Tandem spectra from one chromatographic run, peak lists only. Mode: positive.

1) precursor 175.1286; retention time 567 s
strong (>30%): 117.069 127.051 128.060
medium (5-30%): 95.086 99.996 101.001 101.950 106.078 107.075 108.084 109.079 109.097 111.105 115.054 116.001 120.954 124.005 124.110 126.019 129.067 130.075 132.070 132.101 133.075 133.106 142.049 143.073 155.059

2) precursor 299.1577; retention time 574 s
strong (>30%): 117.069 180.011
medium (5-30%): 95.084 101.059 105.069 109.009 109.099 115.055 116.056 118.919 128.062 130.075 131.084 134.954 135.027 140.054 143.086 152.998 155.064 191.084 192.088 201.053 203.095 206.024 220.088 244.099 248.991 265.021

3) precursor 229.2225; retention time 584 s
strong (>30%): 172.206
medium (5-30%): 173.209

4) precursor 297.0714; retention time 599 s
strong (>30%): 173.059 201.055
medium (5-30%): 104.062 105.069 115.054 136.930 152.993 174.062 197.062 198.066 202.058 211.073 213.057 220.089 221.093 223.076 225.054 243.063 266.117 297.074
weak (<5%): 121.098 148.993 162.974 192.093 200.241 203.089 269.079 279.068

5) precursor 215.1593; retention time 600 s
strong (>30%): 120.059 191.084 192.095
medium (5-30%): 98.059 102.951 103.054 105.069 114.046 117.068 117.910 118.923 120.985 121.045 127.976 128.059 129.047 134.957 136.932 138.125 141.072 145.094 152.124 153.061 154.073 165.067 191.041 203.013 212.146

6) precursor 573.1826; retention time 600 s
strong (>30%): 102.066 124.080 133.085 319.057
medium (5-30%): 99.079 115.074 117.090 144.077 146.093 155.098 166.090 168.107 177.113 188.103 320.061 573.189
weak (<5%): 134.089 190.121 221.139

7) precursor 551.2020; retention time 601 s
strong (>30%): 201.054 297.076
medium (5-30%): 102.066 124.080 133.085 146.094 177.112 213.055 243.066 279.065 298.078
weak (<5%): 144.076 166.091 168.107 202.058

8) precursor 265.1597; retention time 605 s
strong (>30%): 98.984
medium (5-30%): 97.101 97.967 104.008 105.902 129.070 191.086 192.094 202.080 204.089 209.065 220.089
weak (<5%): 95.049 96.084 98.932 101.959 104.049 115.978 119.085 126.967 135.966 141.893 143.021 165.945 166.079 189.071 193.095 220.134

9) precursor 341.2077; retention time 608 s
strong (>30%): 341.213
medium (5-30%): 98.983 105.033 121.050 220.087 225.116 226.069 236.118 277.210 326.184
weak (<5%): 101.947 116.053 131.042 131.117 142.043 169.032 187.009 187.032 191.083 192.036 192.094 203.103 211.127 221.092 223.099 224.087 237.127 270.113

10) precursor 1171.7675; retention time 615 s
strong (>30%): 117.090 133.086 177.112 586.396 608.378
medium (5-30%): 99.079 115.075 124.078 131.068 144.076 146.090 168.106 175.096 175.133 199.126 208.118 221.135 261.159 325.273 326.273 374.244 466.289 473.310 488.275 510.259 558.402 587.400 609.383

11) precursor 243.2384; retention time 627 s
strong (>30%): 120.081 186.221 240.103
medium (5-30%): 95.048 98.059 98.984 102.942 105.042 105.067 115.053 116.968 117.067 120.056 128.059 129.068 131.083 142.077 143.083 152.060 154.071 166.077 168.057 170.052 184.124 184.206 187.226 188.222 241.109

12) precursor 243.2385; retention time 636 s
strong (>30%): 120.081 186.220
medium (5-30%): 98.059 98.984 103.053 105.069 115.054 116.061 117.068 118.071 119.088 128.062 129.069 131.085 143.082 153.066 154.073 157.102 166.075 167.087 180.985 187.226 200.239 240.102
weak (<5%): 148.031 161.054 183.990 191.108

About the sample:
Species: Photorhabdus or Xenorhabdus
Mass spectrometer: impact
Preparation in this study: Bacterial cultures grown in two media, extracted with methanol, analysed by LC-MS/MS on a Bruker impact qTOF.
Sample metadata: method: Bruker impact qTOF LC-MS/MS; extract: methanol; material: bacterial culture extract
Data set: PhotoXeno Thai screen
Keywords: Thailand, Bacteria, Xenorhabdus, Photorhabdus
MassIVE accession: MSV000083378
